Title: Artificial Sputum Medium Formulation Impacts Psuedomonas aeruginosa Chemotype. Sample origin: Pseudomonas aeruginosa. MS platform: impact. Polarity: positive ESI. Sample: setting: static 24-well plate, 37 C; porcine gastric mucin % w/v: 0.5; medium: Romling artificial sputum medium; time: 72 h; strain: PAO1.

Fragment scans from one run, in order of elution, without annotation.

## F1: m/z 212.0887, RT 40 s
73.031 12.75; 77.040 15.49; 88.969 14.00; 98.975 18.25; 105.071 9.50; 112.953 17.25; 122.061 10.25; 130.964 25.75; 140.959 20.74; 152.079 16.74; 158.996 12.00; 167.069 19.50; 168.069 100.00; 169.906 15.25; 172.973 10.50; 181.077 10.25; 183.093 56.50; 196.038 14.50; 196.060 74.76; 197.069 17.49; 212.088 16.50

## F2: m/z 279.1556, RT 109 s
70.068 13.55; 71.072 3.64; 98.976 100.00; 104.991 3.87; 108.044 5.57; 114.109 4.80; 116.987 15.71; 120.077 7.89; 124.088 6.66; 127.051 3.56; 134.080 3.64; 135.032 3.56; 145.077 5.18; 156.009 10.30; 156.893 4.95; 157.035 4.03; 158.997 17.80; 175.118 10.14; 176.985 6.66; 185.095 4.57; 186.038 5.03; 191.086 5.18

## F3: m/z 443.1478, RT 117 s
85.028 4.29; 108.045 3.56; 124.086 8.62; 156.013 4.26; 186.032 10.35; 204.044 3.99; 233.068 100.00; 234.072 16.82; 254.103 10.05; 441.146 11.78

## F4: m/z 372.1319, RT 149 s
116.071 4.00; 148.068 3.27; 165.088 3.90; 169.081 5.66; 182.084 13.98; 209.073 4.32; 210.078 43.24; 211.086 100.00; 212.089 9.82; 215.086 5.20; 216.077 3.22; 217.086 4.21; 223.081 4.21; 238.091 3.22; 252.088 3.17; 282.076 3.33; 296.096 3.27; 310.112 5.51; 327.129 4.57; 357.108 4.47; 372.131 52.15

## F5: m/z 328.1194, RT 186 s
180.081 4.90; 198.092 14.07; 209.071 22.25; 210.075 11.17; 211.078 3.03; 223.086 3.39; 236.070 8.81; 237.073 6.45; 268.060 10.41; 269.064 6.63; 296.091 100.00; 297.095 19.98; 328.120 3.03

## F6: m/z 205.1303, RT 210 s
90.042 4.79; 101.017 8.72; 103.956 5.00; 104.994 5.11; 116.051 12.45; 131.068 7.02; 142.956 8.30; 144.045 22.56; 144.077 7.66; 145.007 11.81; 146.024 15.95; 147.066 5.64; 155.037 5.43; 158.059 25.85; 159.068 100.00; 160.070 13.20; 162.057 15.64; 172.075 40.21; 173.076 7.02; 175.061 12.23; 186.092 17.13; 205.131 7.13

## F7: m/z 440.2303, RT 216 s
197.070 9.92; 210.078 86.13; 211.084 38.11; 236.093 16.31; 237.099 7.21; 251.118 11.80; 279.113 13.20; 282.105 14.34; 289.011 10.90; 290.013 8.61; 297.127 8.85; 323.140 10.25; 325.144 6.23; 348.135 6.31; 407.197 16.39; 408.198 6.56; 422.220 82.23; 423.148 16.06; 423.226 27.37; 425.209 13.04; 438.212 6.40; 440.231 100.00

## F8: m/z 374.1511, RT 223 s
168.064 3.09; 196.060 3.34; 197.072 3.84; 209.070 100.00; 210.075 17.20; 211.086 26.98; 212.092 4.91; 247.081 3.09; 258.903 3.22; 342.171 3.42; 372.135 11.42

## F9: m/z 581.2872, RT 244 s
196.067 6.12; 197.072 7.09; 226.176 10.46; 303.156 5.23; 310.107 44.51; 311.108 20.21; 338.107 5.67; 366.089 5.67; 407.661 5.58; 420.185 13.39; 421.183 6.29; 462.201 5.23; 470.936 6.38; 491.255 24.11; 492.269 5.85; 526.900 5.94; 535.245 100.00; 536.250 40.26; 537.262 5.76; 539.280 5.85; 579.278 6.20; 581.286 62.84

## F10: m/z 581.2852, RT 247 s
189.128 4.25; 212.071 4.61; 238.090 4.61; 245.099 5.40; 282.076 6.12; 310.107 51.56; 311.121 7.35; 390.932 4.68; 420.185 19.46; 421.189 6.99; 447.265 5.76; 466.228 4.68; 491.257 17.87; 492.257 8.36; 525.910 4.54; 535.244 100.00; 536.248 43.43; 537.255 6.99; 544.912 5.11; 549.264 8.28; 579.358 5.11; 581.285 39.70

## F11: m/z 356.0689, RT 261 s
98.976 9.74; 120.081 5.25; 144.140 7.70; 179.058 22.13; 180.063 4.90; 181.077 13.59; 197.081 6.86; 207.055 100.00; 208.057 15.55; 209.071 4.76; 219.022 48.32; 220.024 4.97; 225.067 7.64; 237.033 41.19; 238.037 9.88; 241.094 8.83; 244.039 21.14; 253.043 35.01; 255.044 10.71; 256.964 12.18; 263.016 6.65; 281.024 4.62

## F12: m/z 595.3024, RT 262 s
207.056 9.72; 213.071 3.23; 225.066 13.94; 282.077 6.92; 310.108 40.21; 311.115 9.82; 420.180 9.15; 421.187 4.79; 437.280 3.65; 466.226 4.90; 505.272 19.58; 506.273 5.00; 549.260 100.00; 550.265 35.45; 551.261 6.67; 552.279 3.09; 593.287 3.30; 593.317 4.43; 595.301 44.26

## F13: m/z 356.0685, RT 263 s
132.008 8.65; 156.154 4.65; 172.168 5.65; 179.063 17.88; 181.076 6.01; 207.055 100.00; 208.058 17.60; 211.090 10.37; 219.022 67.38; 225.066 15.09; 237.033 46.44; 238.039 6.22; 239.030 5.15; 241.101 7.79; 244.039 38.33; 253.045 52.34; 255.044 13.31; 256.964 13.88; 274.978 8.23; 281.025 7.01; 281.181 5.72; 314.967 6.79

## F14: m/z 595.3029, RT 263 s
186.093 3.02; 207.057 3.09; 225.064 5.66; 238.085 3.09; 310.108 38.40; 311.114 9.41; 420.182 10.39; 505.272 16.71; 506.274 3.92; 549.260 100.00; 550.263 34.86; 551.265 3.62; 595.302 31.84

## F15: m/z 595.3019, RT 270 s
211.087 3.04; 310.109 17.91; 418.166 3.20; 420.176 4.37; 421.189 4.60; 505.271 11.44; 506.280 4.24; 548.249 3.11; 549.260 100.00; 550.266 28.39; 593.335 4.85; 595.302 20.37

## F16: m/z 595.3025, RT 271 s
211.084 7.04; 282.074 3.35; 310.106 22.51; 311.108 8.29; 312.120 3.35; 350.107 5.83; 352.117 3.96; 418.161 3.78; 419.179 3.35; 420.181 7.92; 421.186 3.87; 477.273 5.59; 487.260 4.75; 505.272 13.46; 506.280 3.35; 524.259 3.08; 549.259 100.00; 550.264 39.99; 551.268 7.64; 577.293 4.19; 593.344 4.61; 595.301 33.42

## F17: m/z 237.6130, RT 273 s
98.984 8.58; 105.033 13.01; 108.054 8.87; 120.044 14.05; 130.068 15.53; 132.954 7.84; 145.053 27.37; 146.051 11.24; 158.061 16.71; 159.068 100.00; 160.074 11.83; 179.060 24.11; 182.083 14.65; 192.053 7.84; 196.078 10.95; 199.063 9.32; 200.073 24.85; 207.053 26.78; 208.068 21.30; 209.074 24.56; 210.078 19.97; 222.077 11.24

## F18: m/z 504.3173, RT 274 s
154.125 4.55; 155.103 3.81; 166.123 7.87; 168.133 3.81; 184.134 12.10; 186.152 7.05; 210.152 6.35; 211.084 6.64; 212.089 7.62; 222.151 3.65; 228.162 5.37; 240.160 22.67; 241.164 6.23; 242.172 4.88; 246.168 6.97; 258.169 86.23; 259.173 20.62; 296.186 4.47; 314.197 6.48; 332.208 45.26; 333.207 11.24; 504.318 100.00

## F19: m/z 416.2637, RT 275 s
86.061 8.25; 88.078 5.68; 137.096 9.48; 152.111 12.63; 154.121 20.36; 155.108 12.63; 166.124 5.91; 170.118 21.77; 171.122 6.56; 172.132 24.17; 184.133 21.53; 186.149 21.70; 196.130 7.14; 210.078 7.14; 211.088 10.06; 226.146 12.35; 240.159 24.34; 244.154 100.00; 245.156 12.88; 258.170 86.43; 259.171 12.52; 416.264 78.17

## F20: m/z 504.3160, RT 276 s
86.061 5.66; 154.123 7.31; 155.105 6.58; 166.122 13.79; 168.138 12.40; 172.136 5.40; 184.132 12.81; 186.150 10.24; 211.085 8.14; 212.089 9.00; 222.148 6.20; 229.142 5.50; 240.158 19.93; 242.174 4.58; 246.171 8.01; 258.169 83.84; 259.175 17.64; 260.181 5.12; 314.199 6.77; 332.206 55.96; 333.213 9.41; 504.316 100.00

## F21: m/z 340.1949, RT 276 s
98.975 15.72; 133.086 9.41; 158.015 9.81; 178.032 10.75; 182.083 31.05; 188.069 17.74; 188.120 17.33; 190.032 12.10; 194.122 11.43; 195.125 12.77; 203.147 9.41; 206.024 9.95; 208.119 16.39; 209.072 12.23; 209.122 11.69; 210.079 100.00; 211.085 56.30; 222.130 25.81; 223.086 9.55; 236.096 14.11; 256.965 10.22; 297.117 16.26

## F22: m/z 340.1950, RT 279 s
98.976 14.12; 146.026 14.64; 154.173 9.58; 172.038 13.09; 175.111 10.10; 178.157 9.33; 182.085 49.49; 188.119 14.38; 195.125 24.22; 207.055 12.30; 208.115 11.91; 210.078 100.00; 211.086 47.53; 212.093 12.56; 222.074 8.94; 222.131 28.76; 223.089 14.77; 227.127 9.97; 236.098 9.20; 238.093 10.88; 274.976 9.58; 280.188 18.91

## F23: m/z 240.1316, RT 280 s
98.976 100.00; 99.980 4.99; 116.984 7.76; 130.064 5.13; 140.002 12.48; 156.893 4.13; 158.994 8.12; 159.068 44.12; 160.073 5.54; 172.075 19.15; 173.082 10.17; 177.008 6.35; 180.068 4.17; 181.075 20.57; 182.083 51.27; 183.085 3.99; 184.075 6.04; 199.098 4.81; 209.070 44.26; 210.078 30.42; 221.070 9.12; 222.072 3.81

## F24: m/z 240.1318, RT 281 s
98.976 100.00; 116.989 5.79; 140.002 6.59; 152.037 5.03; 154.065 7.24; 158.998 15.30; 159.068 51.81; 160.072 9.16; 167.060 6.69; 167.076 5.23; 172.075 35.11; 177.007 7.04; 181.076 18.36; 182.084 28.17; 183.089 6.24; 184.075 7.90; 209.070 62.45; 209.095 5.33; 210.077 30.37; 221.069 8.15; 226.077 6.84; 236.097 8.55

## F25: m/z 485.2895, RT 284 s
159.115 13.84; 159.131 18.52; 189.132 13.84; 199.150 12.11; 209.133 12.46; 210.077 29.25; 211.084 20.94; 211.145 13.84; 213.162 17.13; 227.147 12.11; 316.188 13.67; 319.240 31.15; 337.255 66.46; 338.258 12.63; 412.284 100.00; 413.267 52.25; 413.288 76.81; 414.266 19.20; 430.298 21.45; 431.294 13.49; 468.240 10.90; 470.291 46.70

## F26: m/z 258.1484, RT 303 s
98.976 39.62; 132.044 5.66; 144.044 10.32; 146.061 14.82; 147.069 5.59; 158.059 16.15; 159.068 35.13; 160.074 8.99; 162.054 20.01; 172.077 15.05; 174.053 8.09; 175.063 58.15; 183.068 21.24; 184.075 37.28; 185.081 13.61; 186.055 13.18; 188.070 20.67; 189.078 7.89; 198.091 75.83; 199.097 13.42; 212.107 11.12; 258.148 100.00

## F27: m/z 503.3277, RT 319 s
242.153 8.14; 244.169 100.00; 245.172 17.19; 260.164 79.25; 261.168 14.67

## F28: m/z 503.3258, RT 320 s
242.153 7.32; 244.169 100.00; 245.172 14.73; 260.164 71.73; 261.167 12.95

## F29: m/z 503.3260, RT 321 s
242.153 6.58; 244.169 100.00; 245.172 16.52; 260.164 81.45; 261.167 14.62

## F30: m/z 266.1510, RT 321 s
92.050 4.06; 136.060 4.90; 145.055 4.06; 146.059 6.24; 159.068 100.00; 160.075 8.62; 169.073 4.06; 172.074 18.92; 183.066 11.98; 184.075 43.09; 185.084 9.25; 196.076 14.50; 197.082 13.66; 198.091 29.00; 199.098 14.37; 211.098 5.11; 212.108 4.76; 222.090 9.74; 223.104 3.99; 236.108 11.15; 238.121 5.11; 266.152 42.53

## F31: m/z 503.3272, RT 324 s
242.153 3.91; 244.169 100.00; 245.172 16.54; 260.164 79.98; 261.167 12.77

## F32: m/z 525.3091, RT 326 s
101.062 4.03; 153.137 4.91; 209.073 8.50; 210.092 5.10; 211.088 6.55; 244.165 5.16; 260.163 25.24; 261.168 9.07; 264.137 4.60; 266.150 100.00; 267.156 8.50; 268.169 8.31; 270.046 5.10; 282.147 30.86; 283.149 9.95; 284.161 6.49; 285.172 3.65; 296.119 5.98; 361.186 4.47; 367.769 3.90; 451.668 4.03; 478.143 6.61

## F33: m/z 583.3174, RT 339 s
268.096 22.12; 269.101 3.99; 270.185 100.00; 271.188 17.20; 314.137 4.08

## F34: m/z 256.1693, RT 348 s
130.065 4.25; 146.059 17.59; 147.068 3.47; 159.067 100.00; 160.075 5.40; 168.080 5.40; 172.075 39.50; 173.083 8.98; 174.054 11.89; 175.063 35.08; 184.075 48.22; 185.082 31.35; 186.054 89.70; 186.090 9.95; 188.071 12.37; 198.090 4.72; 200.071 7.07; 201.079 4.63; 202.086 6.88; 256.169 77.34

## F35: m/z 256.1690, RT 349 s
146.060 13.76; 147.067 3.28; 158.061 3.41; 159.068 100.00; 160.074 6.35; 168.081 5.51; 172.076 44.56; 173.082 6.44; 174.054 6.56; 175.062 25.61; 184.075 49.68; 185.082 36.18; 186.055 69.73; 186.089 11.07; 188.070 8.21; 200.070 4.80; 202.085 4.99; 256.169 86.72

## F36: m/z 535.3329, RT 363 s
268.169 100.00; 269.172 19.73; 270.184 20.65

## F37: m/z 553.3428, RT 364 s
268.169 100.00; 269.172 18.57; 270.184 26.37; 271.186 3.52; 284.165 3.51; 286.180 97.12; 287.184 21.06; 290.151 3.92

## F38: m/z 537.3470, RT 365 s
268.169 100.00; 269.173 22.74; 270.184 91.31; 271.188 13.90

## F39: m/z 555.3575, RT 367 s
132.041 4.27; 188.070 4.32; 215.102 4.43; 250.110 4.16; 260.168 4.71; 268.170 100.00; 269.174 49.51; 270.186 74.61; 271.189 12.07; 272.195 4.27; 284.161 7.07; 286.180 94.29; 287.184 20.54; 288.196 5.11; 290.152 30.20; 291.154 7.92; 292.172 6.18; 294.183 23.35; 295.189 9.32; 296.202 33.69; 297.205 4.32; 553.289 4.77

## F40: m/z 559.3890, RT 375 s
270.185 32.84; 271.188 7.72; 272.200 100.00; 273.204 20.91; 288.195 88.13; 289.199 19.49

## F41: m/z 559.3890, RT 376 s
270.184 36.28; 271.188 7.31; 272.200 100.00; 273.203 18.79; 288.195 86.82; 289.198 18.10

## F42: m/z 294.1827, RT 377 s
132.078 4.42; 145.054 5.43; 153.126 4.33; 157.100 3.96; 159.068 100.00; 160.080 4.61; 168.080 12.34; 169.101 6.90; 172.075 77.98; 173.083 31.23; 174.087 5.25; 184.077 45.12; 185.082 48.17; 194.107 5.16; 196.075 4.33; 198.090 9.48; 199.098 8.75; 210.093 11.97; 211.098 9.21; 224.106 11.79; 225.113 4.79; 294.183 52.69

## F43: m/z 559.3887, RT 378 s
270.184 43.14; 271.188 9.59; 272.200 100.00; 273.203 18.33; 288.195 89.21; 289.198 17.81

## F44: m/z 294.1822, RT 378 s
130.066 8.08; 159.068 100.00; 160.073 8.27; 168.080 7.60; 170.061 6.94; 172.075 67.48; 173.082 34.23; 183.070 20.06; 184.075 42.58; 185.084 19.20; 186.090 19.86; 196.075 6.65; 198.089 33.84; 210.094 21.39; 212.109 7.03; 224.106 20.25; 225.115 9.22; 226.122 5.61; 227.126 7.03; 234.080 6.08; 236.095 5.70; 294.183 63.33

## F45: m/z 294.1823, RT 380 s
81.074 6.37; 95.086 3.36; 109.069 3.40; 130.065 3.92; 159.067 100.00; 172.076 33.52; 173.086 11.01; 183.066 9.09; 184.075 35.01; 185.083 22.19; 186.090 5.45; 196.076 8.69; 198.092 18.42; 199.105 3.08; 210.089 15.45; 212.108 3.32; 225.116 4.17; 239.128 3.56; 294.181 13.94

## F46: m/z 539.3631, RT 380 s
270.185 100.00; 271.188 12.26; 272.200 74.46; 273.204 5.36

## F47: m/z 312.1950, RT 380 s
158.060 34.23; 159.067 8.99; 172.075 8.75; 184.074 52.25; 185.079 7.65; 186.054 100.00; 187.058 11.33; 198.091 3.87; 200.070 6.71; 201.077 7.52; 312.195 42.29

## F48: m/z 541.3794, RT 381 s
270.185 81.74; 271.188 15.60; 272.200 100.00; 273.204 14.75

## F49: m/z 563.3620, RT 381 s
211.087 4.04; 270.184 46.63; 271.190 4.49; 272.201 15.78; 292.167 90.92; 293.170 23.84; 294.183 100.00; 295.184 17.22; 296.201 73.14; 297.206 8.56; 310.179 6.34

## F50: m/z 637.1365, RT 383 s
129.054 4.54; 139.115 4.61; 147.065 4.56; 153.126 4.58; 171.138 4.66; 175.063 14.03; 260.164 64.11; 261.167 12.32; 276.931 41.65; 277.931 5.35; 289.009 19.63; 293.122 6.23; 294.941 14.04; 300.002 5.77; 333.988 15.08; 459.103 11.60; 492.118 5.40; 534.089 8.40; 536.089 100.00; 537.091 31.86; 538.089 13.87; 637.137 18.05

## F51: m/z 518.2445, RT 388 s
159.069 14.45; 210.078 10.03; 211.085 23.89; 223.049 12.24; 236.094 13.35; 260.164 56.54; 261.168 14.88; 315.187 11.22; 341.164 22.02; 359.177 100.00; 360.177 52.78; 361.123 15.39; 362.132 12.33; 363.138 29.86; 364.139 10.46; 390.123 28.56; 407.128 13.44; 474.250 12.59; 500.235 80.76; 501.238 30.86; 516.333 9.01; 518.246 35.62

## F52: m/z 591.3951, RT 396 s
185.084 3.57; 296.201 100.00; 297.204 19.13; 298.216 36.38; 299.220 6.23

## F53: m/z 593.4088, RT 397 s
185.083 4.78; 296.200 100.00; 297.204 24.08; 298.216 78.56; 299.220 12.89

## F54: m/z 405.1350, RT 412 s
197.070 33.59; 198.073 3.32; 209.070 100.00; 210.075 15.65; 211.087 3.19; 387.124 8.39; 405.134 14.66

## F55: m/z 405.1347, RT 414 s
84.047 3.56; 104.994 3.14; 141.073 3.56; 181.075 3.41; 185.089 3.67; 197.071 42.82; 198.073 14.67; 209.070 100.00; 210.076 23.17; 211.081 3.67; 233.075 4.61; 236.093 9.64; 261.146 3.56; 288.199 6.24; 293.126 3.72; 323.165 4.40; 333.326 3.72; 359.123 3.41; 381.720 3.51; 387.124 7.07; 393.738 3.56; 405.137 9.48

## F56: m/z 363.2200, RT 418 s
71.090 5.67; 73.030 16.11; 77.007 5.75; 85.103 8.53; 105.001 100.00; 106.002 8.15; 112.123 3.38; 159.011 3.79; 177.022 22.68; 178.025 5.22; 197.072 3.26; 210.080 5.14; 361.341 3.26

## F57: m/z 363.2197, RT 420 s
71.087 6.31; 73.030 11.13; 77.008 3.76; 85.101 4.40; 105.001 100.00; 106.004 5.64; 106.997 5.44; 177.021 11.72; 195.033 5.06

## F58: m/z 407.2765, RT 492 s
88.041 5.06; 95.051 4.55; 130.057 4.38; 137.134 8.33; 163.077 4.89; 164.094 4.29; 182.079 5.41; 189.165 4.55; 197.069 4.64; 210.079 20.08; 211.084 6.35; 211.130 12.10; 212.093 5.24; 236.095 8.93; 237.141 9.95; 280.104 4.55; 293.130 7.47; 294.125 5.41; 296.240 4.72; 308.292 6.09; 310.307 7.47; 407.276 100.00

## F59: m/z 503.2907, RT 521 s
207.055 21.03; 225.065 30.03; 274.144 9.06; 277.098 9.31; 300.162 8.60; 302.143 7.83; 320.152 26.46; 328.158 15.31; 329.163 10.28; 346.166 10.03; 357.156 9.31; 374.161 17.55; 392.171 14.43; 439.271 16.38; 440.283 9.52; 467.269 76.56; 468.272 30.40; 469.276 8.75; 485.278 100.00; 486.284 36.65; 487.291 11.00; 503.292 34.23

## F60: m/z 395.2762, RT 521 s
96.081 6.93; 109.074 5.83; 111.080 6.10; 144.081 13.04; 159.065 6.93; 182.193 6.93; 190.086 6.93; 211.080 6.24; 211.126 6.52; 212.136 5.55; 233.130 6.24; 243.033 6.10; 254.040 7.21; 258.147 13.17; 284.167 5.96; 286.181 7.49; 291.108 8.04; 297.162 6.24; 314.214 6.10; 357.680 5.69; 393.223 7.21; 395.277 100.00
